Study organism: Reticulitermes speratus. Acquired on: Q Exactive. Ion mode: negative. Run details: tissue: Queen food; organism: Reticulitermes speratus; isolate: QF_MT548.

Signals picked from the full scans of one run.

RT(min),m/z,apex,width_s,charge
40.93,591.765,1.1e4,17,-
40.93,316.896,8.2e3,69,-
40.97,669.789,1.1e4,21,-
40.97,618.757,9.6e3,71,-
40.97,726.731,9.1e3,21,-
40.97,592.753,8.8e3,30,-
41.01,392.925,9.1e3,108,-
41.14,472.855,8.5e3,103,-
41.17,433.863,1.4e4,223,-
41.17,388.892,8.6e3,42,-
41.17,313.167,8.3e3,30,-
41.20,663.746,2.7e4,15,1
41.20,488.830,1.6e4,17,-
41.20,580.791,1.6e4,15,-
41.20,273.895,1.1e4,21,-
41.20,325.908,1.0e4,19,-
41.20,441.819,9.4e3,21,-
41.20,239.061,9.1e3,234,-
41.20,838.696,8.7e3,47,-
41.24,537.796,8.6e4,9,-
41.24,595.758,8.4e4,9,-
41.24,515.791,7.7e4,11,-
41.24,463.771,7.6e4,9,-
41.24,623.753,7.5e4,9,-
41.24,533.778,7.2e4,11,-
41.24,568.776,7.1e4,11,-
41.24,390.872,6.9e4,9,1
41.24,607.778,6.7e4,9,1
41.24,348.861,6.6e4,9,-
41.24,525.812,6.4e4,11,-
41.24,483.836,6.3e4,7,1
41.24,549.752,6.3e4,11,-
41.24,535.796,6.2e4,11,-
41.24,537.772,5.6e4,11,-
41.24,362.878,5.3e4,13,-
41.24,543.785,5.1e4,15,-
41.24,479.745,5.0e4,17,-
41.24,420.843,4.7e4,9,-
41.24,652.737,4.7e4,9,-
41.24,621.734,4.4e4,9,-
41.24,366.908,4.3e4,11,-
41.24,436.818,4.0e4,15,-
41.24,617.740,3.7e4,9,-
41.24,367.909,3.5e4,42,-
41.24,570.771,3.5e4,9,-
41.24,637.708,3.3e4,17,-
41.24,551.848,3.2e4,15,-
41.24,668.712,3.2e4,17,-
41.24,432.823,3.1e4,13,-
41.24,413.794,3.0e4,13,-
41.24,654.731,2.9e4,11,-
41.24,239.950,2.9e4,13,-
41.24,232.932,2.9e4,11,-
41.24,416.849,2.8e4,15,-
41.24,551.751,2.7e4,21,-
41.24,691.740,2.5e4,21,-
41.24,547.733,2.4e4,15,-
41.24,579.784,2.2e4,15,-
41.24,266.969,2.0e4,15,-
41.24,384.057,1.9e4,23,-
41.24,591.765,1.8e4,9,-
41.24,605.783,1.7e4,15,-
41.24,349.901,1.6e4,352,-
41.24,252.917,1.5e4,17,-
41.24,327.957,1.5e4,15,-
41.24,613.768,1.4e4,10,-
41.24,341.882,1.4e4,17,-
41.24,572.793,1.3e4,17,-
41.24,385.881,1.3e4,25,-
41.24,405.850,1.3e4,21,-
41.24,519.858,1.3e4,15,-
41.24,229.938,1.2e4,15,-
41.24,450.869,1.2e4,27,-
41.24,520.779,1.2e4,17,-
41.24,670.709,1.1e4,11,-
41.24,638.760,1.1e4,38,-
41.24,300.922,1.0e4,11,-
41.24,412.855,9.5e3,40,-
41.24,237.931,9.0e3,48,-
41.24,229.875,8.8e3,53,-
41.28,514.840,7.2e4,10,-
41.28,504.782,7.2e4,15,-
41.28,566.776,5.7e4,16,1
41.28,463.794,3.1e4,13,-
41.28,525.847,2.4e4,11,-
41.28,615.718,2.3e4,10,-
41.28,350.860,2.1e4,16,-
41.28,593.763,1.8e4,13,-
41.28,514.800,1.5e4,11,-
41.28,307.857,1.5e4,17,-
41.28,358.853,1.3e4,21,-
41.28,521.818,1.2e4,21,-
41.28,438.817,1.2e4,19,-
41.28,483.819,1.1e4,115,-
41.28,653.813,9.0e3,26,-
41.36,241.947,8.4e3,11,-
41.39,888.711,1.2e4,10,-
41.39,242.940,1.0e4,23,-
41.39,710.756,8.2e3,26,-
41.43,298.882,3.1e4,569,-
41.49,434.858,3.9e4,461,-
41.49,542.832,1.2e4,21,-
41.49,535.812,8.7e3,15,-
41.54,618.757,1.1e4,53,-
41.54,702.721,8.4e3,7,-
41.60,529.806,4.2e4,8,-
41.60,390.873,3.0e4,13,1
41.60,621.734,2.9e4,10,-
41.60,483.836,1.9e4,8,-
41.60,362.943,8.9e3,49,-
41.63,352.856,9.6e4,8,-
41.63,584.750,8.8e4,8,-
41.63,496.793,8.5e4,8,1
41.63,465.790,7.5e4,8,-
41.63,568.776,6.3e4,8,-
41.63,533.778,6.0e4,8,-
41.63,553.746,6.0e4,8,-
41.63,652.738,5.5e4,6,-
41.63,507.801,5.4e4,8,-
41.63,509.800,5.3e4,8,-
41.63,535.796,5.2e4,8,-
41.63,595.758,4.6e4,8,-
41.63,623.753,4.6e4,8,-
41.63,549.752,4.5e4,8,-
41.63,586.746,4.5e4,8,-
41.63,607.779,4.3e4,8,-
41.63,463.771,4.0e4,8,-
41.63,348.861,3.8e4,8,-
41.63,525.812,3.7e4,8,-
41.63,467.789,3.5e4,8,-
41.63,555.842,3.4e4,8,-
41.63,537.772,3.2e4,8,-
41.63,637.709,3.0e4,8,-
41.63,479.745,2.8e4,8,-
41.63,570.772,2.8e4,8,-
41.63,436.818,2.8e4,12,-
41.63,668.712,2.6e4,8,-
41.63,551.848,2.5e4,8,-
41.63,416.849,2.4e4,22,-
41.63,660.714,2.3e4,8,-
41.63,654.733,2.3e4,8,-
41.63,328.906,2.0e4,10,-
41.63,656.720,1.8e4,8,-
41.63,432.823,1.6e4,12,-
41.63,705.696,1.5e4,6,-
41.63,663.746,1.4e4,8,-
41.63,275.881,1.1e4,12,-
41.63,722.721,9.2e3,8,-
41.63,441.819,8.6e3,68,-
41.63,452.926,8.5e3,56,-
41.63,442.886,8.2e3,49,-
41.70,365.875,1.5e4,337,-
41.78,720.787,2.0e4,17,-
41.78,686.745,1.4e4,41,-
41.78,379.158,1.2e4,186,-
41.78,569.853,8.2e3,29,-
41.81,449.837,9.5e3,52,-
41.81,646.780,9.1e3,46,-
41.81,728.730,8.5e3,60,-
41.84,390.873,6.2e4,8,-
41.84,366.908,5.6e4,14,-
41.84,436.818,5.6e4,11,-
41.84,420.842,5.0e4,8,-
41.84,316.950,4.4e4,483,-
41.84,536.796,4.1e4,13,-
41.84,510.804,2.5e4,8,-
41.84,596.763,2.4e4,10,-
41.84,257.920,2.3e4,10,-
41.84,432.823,2.3e4,8,-
41.84,591.767,2.0e4,6,-
41.84,484.838,2.0e4,10,-
41.84,593.765,1.8e4,24,-
41.84,480.854,1.3e4,36,-
41.84,251.983,1.3e4,16,-
41.84,417.889,1.3e4,178,-
41.84,371.007,1.3e4,10,-
41.84,241.947,9.9e3,23,-
41.84,472.854,9.8e3,95,-
41.84,227.895,8.9e3,26,-
41.84,543.804,8.5e3,52,-
41.84,450.867,8.1e3,17,-
41.87,707.752,1.0e4,51,-
41.91,768.708,1.8e4,17,-
41.91,704.812,1.2e4,67,-
41.91,826.670,9.2e3,29,-
41.91,519.838,8.8e3,29,-
42.06,281.926,2.5e4,616,-
42.06,476.886,8.4e3,27,-
42.10,710.758,8.4e3,37,-
42.24,500.788,5.5e4,12,-
42.29,754.733,1.3e4,64,-
42.33,518.820,4.0e4,433,-
42.33,670.771,1.7e4,45,-
42.33,820.722,1.7e4,32,1
42.33,576.779,1.2e4,67,-
42.33,485.891,9.3e3,73,-
42.33,794.721,8.7e3,54,-
42.33,770.707,8.5e3,33,-
42.36,552.862,3.4e4,297,-
42.36,450.832,3.3e4,413,-
